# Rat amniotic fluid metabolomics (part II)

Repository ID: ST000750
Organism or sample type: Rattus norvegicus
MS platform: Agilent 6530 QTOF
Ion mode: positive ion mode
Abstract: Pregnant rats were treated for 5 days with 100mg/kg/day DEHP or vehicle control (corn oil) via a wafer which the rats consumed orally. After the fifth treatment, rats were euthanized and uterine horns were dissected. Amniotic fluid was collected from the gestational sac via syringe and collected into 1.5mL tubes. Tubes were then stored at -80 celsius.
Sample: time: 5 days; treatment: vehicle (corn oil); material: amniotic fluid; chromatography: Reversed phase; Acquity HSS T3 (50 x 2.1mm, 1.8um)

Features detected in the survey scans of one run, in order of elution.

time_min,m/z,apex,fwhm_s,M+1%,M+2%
1.29,167.064,3.7e3,9,-,-
1.29,499.068,3.5e3,5,22,-
1.29,582.174,3.0e3,4,33,-
1.29,385.136,2.3e3,5,31,-
1.29,317.995,2.2e3,7,-,-
1.29,156.076,2.0e3,7,-,-
1.29,217.116,2.0e3,6,-,-
1.29,401.101,1.9e3,5,-,-
1.30,97.969,2.2e3,12,-,-
1.31,170.091,7.1e3,9,-,-
1.31,233.105,1.9e3,4,-,-
1.32,171.063,7.2e3,6,-,-
1.32,264.095,2.3e3,5,-,-
1.33,126.064,7.0e3,6,-,-
1.33,213.122,4.0e3,15,-,-
1.33,242.115,2.7e3,7,-,-
1.33,132.001,2.0e3,4,-,-
1.33,375.114,1.8e3,8,-,-
1.33,221.090,2.5e3,11,-,-
1.33,164.071,1.8e3,9,-,-
1.34,164.074,1.7e3,10,-,-
1.35,223.085,2.6e3,6,-,-
1.36,145.043,2.1e3,24,-,-
1.36,226.065,2.1e3,4,-,-
1.37,247.051,4.9e3,7,-,-
1.37,351.097,1.7e3,4,-,-
1.38,124.030,3.1e3,6,-,-
1.38,189.008,6.0e3,18,-,-
1.38,184.030,3.7e3,16,-,-
1.38,143.000,3.3e3,18,-,-
1.39,69.070,7.6e3,11,-,-
1.39,160.096,2.7e3,6,-,-
1.40,99.045,4.3e3,11,-,-
1.40,98.060,4.2e3,11,-,-
1.40,182.985,2.8e3,13,-,-
1.40,200.009,2.4e3,5,-,-
1.42,149.018,2.2e3,4,-,-
1.43,402.127,7.7e3,7,22,16
1.43,147.076,3.8e3,8,-,-
1.43,305.102,1.7e3,6,-,-
1.45,241.154,6.0e3,22,18,-
1.45,142.945,2.8e3,9,-,-
1.46,162.110,1.8e3,12,-,-
1.47,186.111,4.0e3,16,-,-
1.47,385.129,3.0e3,5,-,-
1.48,421.096,2.7e3,11,27,-
1.48,454.219,2.5e3,10,-,-
1.48,405.188,2.5e3,5,-,-
1.48,258.105,1.9e3,5,-,-
1.48,203.052,6.0e3,16,-,-
1.48,285.178,2.5e3,11,-,-
1.48,347.148,1.9e3,9,-,-
1.48,170.064,1.8e3,6,-,-
1.49,301.143,3.6e3,10,-,-
1.50,174.127,3.4e3,4,-,-
1.51,71.050,2.9e3,11,-,-
1.52,247.164,3.7e3,8,-,-
1.52,258.108,1.8e3,4,-,-
1.52,198.077,1.7e3,6,-,-
1.53,216.054,6.4e3,11,15,-
1.54,167.014,1.7e3,6,-,-
1.55,228.084,5.2e3,4,-,-
1.55,399.112,5.2e3,10,-,-
1.55,155.086,3.7e3,11,-,-
1.55,206.105,3.2e3,4,-,-
1.55,433.239,2.5e3,4,-,-
1.55,174.143,1.9e3,4,-,-
1.56,347.153,1.7e3,4,-,-
1.57,431.212,3.0e3,5,-,-
1.57,171.063,2.1e3,5,-,-
1.57,306.131,2.1e3,6,-,-
1.58,291.071,5.0e3,12,-,-
1.58,147.105,3.9e3,5,-,-
1.58,405.191,3.6e3,10,22,-
1.58,274.095,3.3e3,13,21,-
1.58,249.053,2.0e3,5,-,-
1.58,277.174,2.0e3,5,-,-
1.58,307.047,1.9e3,14,-,-
1.59,200.002,2.0e3,4,-,-
1.59,300.117,1.7e3,7,-,-
1.59,127.038,1.7e3,13,-,-
1.60,273.071,1.9e3,5,-,-
1.60,276.143,1.8e3,5,-,-
1.61,169.057,1.7e3,15,-,-
1.62,128.070,3.7e3,10,-,-
1.63,186.113,2.9e3,5,-,-
1.63,129.065,2.4e3,4,-,-
1.64,159.091,2.1e3,4,-,-
1.64,144.065,2.3e3,5,-,-
1.65,85.015,5.2e3,5,-,-
1.65,80.948,2.5e3,4,-,-
1.66,299.092,2.4e3,4,-,-
1.66,169.023,2.4e3,5,-,-
1.67,231.002,2.1e3,4,-,-
1.69,194.118,5.5e3,48,-,-
1.69,100.040,1.8e3,10,-,-
1.71,130.086,8.5e3,40,-,-
1.73,147.075,2.7e3,17,-,-
1.74,203.072,3.2e3,7,-,-
1.74,155.059,2.8e3,6,-,-
